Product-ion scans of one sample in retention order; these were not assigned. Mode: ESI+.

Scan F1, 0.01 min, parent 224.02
79.0006 14
80.9042 34
81.9328 13
90.9659 19
96.9136 76
98.9171 12
109.0580 10
114.0348 33
116.0300 14
124.8942 100
139.9756 31
143.1198 25
145.0189 13
206.1351 22

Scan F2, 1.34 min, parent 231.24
83.8868 43
84.8963 11
86.0613 6
125.9796 69
127.9480 12
129.9965 94
143.0882 3
144.0646 4
154.0105 24
171.9833 100
187.1926 4
189.1156 26
202.9663 3
213.0957 11

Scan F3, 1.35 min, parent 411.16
189.0127 2
245.0331 9
249.0166 3
262.1419 2
262.8510 4
286.7179 4
291.0825 5
304.8010 21
351.0490 12
365.0441 6
381.9010 23
382.6613 100

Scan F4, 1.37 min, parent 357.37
155.9757 4
223.1404 5
224.1172 6
225.2053 8
239.2137 5
242.1180 4
254.1042 100
267.0874 3
268.1340 8
286.2410 12
293.1544 4
298.0820 11
339.2122 6
342.1505 5

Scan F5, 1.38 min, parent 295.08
271.7719 100
277.1930 24
287.9736 2
288.7673 5

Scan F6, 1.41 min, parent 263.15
128.9840 4
155.0105 6
158.9194 8
160.7988 3
184.9675 6
186.9190 100
189.0256 3
202.9343 8
203.9672 14
212.9875 3
216.8750 31
232.9270 7
234.9010 9
244.9979 66

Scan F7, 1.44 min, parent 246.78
129.9563 5
174.9290 5
187.1386 9
200.0019 12
208.8224 7
209.9575 5
214.1656 5
217.1427 7
218.0229 7
218.8007 10
223.7780 100
229.0999 7
231.0581 5
232.1205 5

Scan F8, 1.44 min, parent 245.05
83.8951 37
85.0086 8
130.0426 82
140.0220 23
150.8840 9
168.0940 21
182.8267 8
186.0195 100
189.1980 11
209.2134 15
216.9743 29
227.2653 17
230.0664 96
238.8990 33

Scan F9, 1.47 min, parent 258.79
112.0838 37
154.0551 33
155.1118 26
171.1023 68
185.0508 21
186.1093 19
200.1436 17
230.9289 28
234.9617 69
235.8679 86
240.2334 35
241.2001 30
243.1388 23
244.2181 100

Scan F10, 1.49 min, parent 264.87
173.8694 18
184.2043 15
187.9977 52
188.9549 39
192.8938 28
201.2068 15
201.8647 51
202.8486 41
204.9299 22
206.7549 31
217.8719 17
231.9765 31
246.1905 100
247.1176 21

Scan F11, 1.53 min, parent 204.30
60.0146 10
83.8902 4
84.9290 40
85.8653 6
144.0524 15
145.0128 51
158.1264 23
185.9625 34
190.1090 4
192.0618 100
193.0777 16
194.8024 34
199.0318 4
201.0532 9

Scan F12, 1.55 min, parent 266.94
130.0103 3
134.8981 22
135.9203 4
184.9743 5
186.0706 9
194.2084 8
194.8756 4
202.9361 13
217.2063 5
231.1612 3
238.7404 4
248.2864 20
249.1370 100
256.7928 4

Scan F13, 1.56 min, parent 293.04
131.9435 24
164.1528 9
186.9976 9
216.0983 9
232.7631 14
234.1704 100
247.1534 9
261.2590 38
269.1529 37
269.8391 37
271.2195 12
275.1554 46
277.2917 12
283.7784 21

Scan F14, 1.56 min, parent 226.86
123.1014 89
164.8013 9
167.1188 21
182.1224 100
182.8945 24
183.9743 87
184.8534 19
190.8237 27
194.0610 46
204.0227 18
207.9438 88
208.9553 35
215.0147 10
221.9590 38

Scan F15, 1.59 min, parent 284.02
120.9737 16
152.0013 29
163.0711 20
217.1637 13
221.1460 11
223.8441 29
230.0997 15
247.0037 10
253.8913 15
256.2063 10
266.2451 100
267.8727 14
273.7882 14
277.9221 29

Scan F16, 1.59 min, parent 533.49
357.0154 38
361.9532 31
389.0299 27
418.1572 25
450.6651 23
453.0043 28
454.9112 30
468.0097 39
476.0882 50
487.1446 64
503.1003 48
505.7910 33
510.5710 63
515.1931 100

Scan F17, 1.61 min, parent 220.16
97.9369 100
100.0456 5
135.9553 3
137.0665 11
138.0875 6
147.8592 6
161.0048 10
164.0731 8
173.9265 12
178.0091 5
184.0517 7
190.0370 3
192.0903 8
202.1575 67

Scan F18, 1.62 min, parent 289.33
186.0703 18
187.1734 3
197.0346 3
201.1834 3
212.1688 8
215.9596 2
221.0936 6
230.0847 95
231.2500 8
256.0864 4
257.1968 3
271.2544 7
272.7784 9
274.0825 100

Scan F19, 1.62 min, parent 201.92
59.9117 8
109.8668 3
142.0072 10
143.0077 10
146.1629 5
156.0730 9
174.1743 5
184.0132 6
185.8813 3
190.0212 100
191.9574 6
192.7909 4
194.1842 17
196.9573 4

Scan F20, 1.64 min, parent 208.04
86.0866 3
86.9935 2
93.9783 7
133.8468 3
144.1416 5
148.8667 50
158.9545 4
184.9963 2
190.0519 3
195.7920 100
198.0836 2
203.0203 3
205.1270 3

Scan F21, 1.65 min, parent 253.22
146.9532 2
172.8172 6
184.9531 2
187.0728 3
190.1577 4
190.9611 18
193.9528 27
204.8640 5
215.1648 3
235.0884 100

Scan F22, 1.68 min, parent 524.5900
244.9784 67
302.8891 92
362.2791 45
363.0338 78
383.0254 58
434.2103 43
444.8305 57
452.2698 41
459.9105 36
492.2350 71
500.7317 55
506.4325 100
509.0026 44
515.1081 51

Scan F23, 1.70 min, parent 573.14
356.2286 15
396.9568 39
412.9247 19
422.7527 18
462.5149 17
492.9988 100
502.9427 16
527.2668 56
536.2986 16
541.1851 18
552.1191 21
554.5059 25
555.1422 38
561.8215 21

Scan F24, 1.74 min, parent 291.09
128.0237 5
159.0026 100
174.9979 8
177.1105 5
184.9722 7
199.9120 6
209.0204 10
209.9598 6
232.1934 7
244.9369 8
260.7761 6
262.8022 11
273.1091 41
275.9561 12

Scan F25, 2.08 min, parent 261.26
85.8859 32
132.0343 100
198.1714 5
243.0336 11
244.1297 32

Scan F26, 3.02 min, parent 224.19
78.8927 15
80.8706 52
81.9674 17
96.9000 81
98.9129 18
109.0662 18
114.0578 37
116.0183 29
125.0214 100
140.0523 28
143.0522 32
168.1870 23
190.2269 14
206.0049 36

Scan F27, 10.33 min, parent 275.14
195.0733 3
196.1077 62
197.1208 7
259.9706 100
261.0192 13

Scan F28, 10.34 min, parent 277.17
195.1569 6
196.0947 72
197.1696 10
235.1900 3
239.1367 3
259.1265 5
261.9979 100
262.9759 18

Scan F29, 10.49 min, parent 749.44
277.0476 47
278.1820 5
437.1519 39
438.1338 5
439.2256 100
440.1221 8
495.2858 37
496.3346 10
587.4181 9
651.3056 19
652.3530 4
657.3956 10
679.3562 10
731.3983 6

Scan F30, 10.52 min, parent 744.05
353.0120 15
574.0981 15
607.9788 16
655.3699 22
675.2778 62
676.3342 34
685.7516 13
697.2863 34
698.5306 10
699.3212 14
706.3058 13
707.3074 31
725.4421 100
726.5846 35

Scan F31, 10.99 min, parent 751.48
277.1423 50
278.2789 4
335.2342 3
437.1705 43
438.5063 14
439.1758 100
440.1897 16
497.2909 49
498.2051 15
589.4859 4
651.3075 22
652.3672 7
659.4236 12
733.3378 8

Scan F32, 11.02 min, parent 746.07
377.4195 11
445.3803 7
600.4997 10
609.3993 8
681.4360 9
687.2722 100
688.4067 9
693.3482 10
699.1044 25
708.1586 14
709.4188 7
714.5823 6
727.4264 28
728.1942 9

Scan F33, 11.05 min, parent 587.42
275.0964 53
277.0397 100
278.1026 7
333.1878 5
335.3099 4
425.2498 3
431.2481 2
489.2712 50
490.3698 8
495.3176 18
496.3812 3
517.2897 40
518.3372 7
569.3140 8

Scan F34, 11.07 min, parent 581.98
287.0336 29
391.2546 22
448.1179 27
453.5312 40
480.4200 31
492.0807 30
504.2872 28
508.0991 29
521.8271 61
531.2115 100
548.1743 24
554.0294 56
563.2020 78
564.4084 55

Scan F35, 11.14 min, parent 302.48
221.0697 3
253.3179 44
258.2538 2
259.1460 6
265.1208 3
267.0795 4
275.2307 7
284.2231 3
293.2433 100

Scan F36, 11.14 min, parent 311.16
208.9429 49
221.0631 39
239.2266 7
245.0306 29
247.1557 7
250.7995 17
253.0132 13
263.0034 13
275.2067 22
278.9667 26
281.2083 17
293.2244 100
302.0139 10
302.6909 8

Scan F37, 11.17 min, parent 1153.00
489.1447 24
587.3085 66
588.3951 100
655.9792 4
806.2599 9
1117.2500 6
1135.0901 4

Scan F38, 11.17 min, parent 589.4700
275.0833 60
276.0822 29
277.0978 100
278.1180 54
279.1600 13
489.3957 21
490.2796 60
491.3425 11
496.3784 22
497.4216 5
517.3218 12
518.2812 41
519.2892 9
570.3348 15

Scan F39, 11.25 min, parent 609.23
229.1659 3
257.1975 4
275.2204 6
277.1666 10
285.1534 3
287.1179 5
299.1776 6
355.2802 9
357.3069 100
373.1840 9
511.2423 37
517.3898 8
539.1564 4
591.3894 18

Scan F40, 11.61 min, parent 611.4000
257.2340 6
275.2018 11
277.0778 8
299.0997 5
357.1988 12
359.2862 100
360.3547 14
375.1947 9
511.2431 43
512.3934 4
519.3392 7
553.3951 3
593.3031 20
594.4091 5

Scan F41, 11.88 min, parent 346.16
144.1766 53
196.1438 36
206.7828 37
211.1357 100
212.8880 36
293.1713 84
302.7910 16
314.0551 18

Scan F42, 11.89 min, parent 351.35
235.2085 33
253.1539 18
270.1127 2
281.2261 45
315.1664 4
333.1596 100

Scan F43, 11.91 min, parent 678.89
319.1511 6
326.2137 6
331.8508 4
332.8856 9
336.0943 3
351.2183 100
363.4023 4
367.2968 5
516.9366 8
563.2162 9
629.6454 4
635.6251 6
660.7567 13
661.4045 21

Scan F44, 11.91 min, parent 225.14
109.1030 43
113.8379 42
114.9027 45
120.8954 19
124.0289 20
125.0893 18
125.9283 30
136.9113 17
140.0461 27
163.9408 19
165.0265 43
168.0523 17
181.0068 34
207.1095 100

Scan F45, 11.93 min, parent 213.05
105.8865 8
109.1110 14
119.0674 20
129.1479 27
130.9876 5
132.9620 20
145.0312 5
153.1598 9
154.9870 4
156.9813 6
177.1079 5
185.1053 100
186.0430 8
196.2496 9

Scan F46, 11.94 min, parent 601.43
275.1782 36
277.0864 100
278.1333 8
431.2827 18
501.3462 7
503.3056 94
504.4186 9
509.3132 29
531.2629 82
532.3019 16
569.3827 10
571.3734 34
572.3307 7
583.4240 18

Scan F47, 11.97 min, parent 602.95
275.1099 44
276.2583 13
277.1630 100
278.1303 38
503.2792 44
504.2986 98
505.3267 14
510.4979 20
511.3593 24
531.2468 23
532.2637 78
572.2701 64
573.3577 14
584.4645 28

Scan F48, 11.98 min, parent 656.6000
271.2824 85
314.3655 38
357.2913 37
412.2206 28
476.3110 35
494.4175 80
527.3525 29
557.0601 44
559.2712 37
612.3954 37
621.2820 100
625.4871 31
638.2748 79
639.4650 77

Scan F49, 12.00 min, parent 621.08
213.0289 15
275.2013 23
437.3218 17
501.5760 19
521.2516 25
523.3942 20
533.2528 33
552.0341 16
557.0142 27
585.3058 100
586.9845 16
589.3953 33
602.3502 16
603.4941 26

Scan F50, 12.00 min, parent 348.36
161.0884 4
257.1549 4
275.3107 21
280.2784 4
281.2185 19
290.0574 44
293.2661 26
309.9551 2
330.1891 45
331.2952 2
339.2002 100
339.9337 8

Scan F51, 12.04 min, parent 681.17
280.7632 3
332.3499 4
333.7603 13
351.1648 72
352.2663 100
353.2333 51
564.0197 4
565.1240 5
626.2561 3
627.3764 6
644.3146 9
645.1899 5
662.2159 22
663.3079 9

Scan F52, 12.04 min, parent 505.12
249.0702 20
275.2617 12
303.2499 16
319.1727 14
389.2141 22
393.3826 21
433.2584 16
434.5000 13
445.2588 26
451.3683 43
460.9854 18
469.3889 100
487.0307 92
487.7093 66

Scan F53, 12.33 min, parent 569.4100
275.0091 6
277.0580 10
335.4128 5
409.2601 40
410.3662 8
441.2881 45
442.3605 8
451.3529 18
471.3324 73
472.3687 8
477.5756 5
499.2079 100
500.3024 16
509.2707 11

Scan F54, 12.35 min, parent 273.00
143.1812 7
172.9487 7
183.9708 9
187.0172 12
197.1390 13
216.1256 8
217.1240 9
218.9319 8
221.8319 14
227.0746 18
241.1446 51
253.9751 100
254.9974 38
257.2924 9

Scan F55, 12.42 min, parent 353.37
194.9599 2
235.1132 41
253.1570 19
317.2435 5
335.3071 100
347.0581 2

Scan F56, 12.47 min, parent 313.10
90.9889 6
94.9415 8
133.1398 4
148.9925 32
204.2406 12
204.8939 100
223.1693 6
235.1153 5
242.2183 8
249.1427 6
270.3103 5
280.9312 5
295.2458 32
299.0031 12

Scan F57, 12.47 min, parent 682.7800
252.8848 23
333.6838 14
348.3252 21
351.9064 34
353.3879 24
368.0826 20
369.3131 47
370.1124 100
370.7715 25
386.7735 17
528.5768 15
529.4420 18
565.2257 21
665.1906 70

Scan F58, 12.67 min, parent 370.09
204.0593 20
237.2545 29
269.2974 47
270.0930 26
285.7788 21
300.2716 25
325.7022 16
327.1582 46
333.9042 20
346.9615 54
350.2727 20
351.2309 64
352.2769 54
353.8426 100

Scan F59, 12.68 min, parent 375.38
236.7957 3
257.1844 9
259.1050 45
275.1766 5
277.1289 28
286.9127 4
305.1320 36
317.2118 3
339.2937 8
343.2716 2
357.1932 100
358.2678 6

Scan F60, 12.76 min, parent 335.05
150.9314 11
157.0035 21
221.2023 11
247.3105 44
271.2408 45
277.1777 36
279.1224 13
281.2617 14
294.2082 32
299.3225 100
302.2093 15
303.0145 38
307.3198 17
317.3218 90

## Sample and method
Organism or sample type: Okeania hirsuta
Study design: Extracts of the cyanobacterium Okeania hirsuta collected as several field samples were profiled by LC-MS/MS for GNPS molecular networking.
Study: Cyanobacteria, Okeania hirsuta
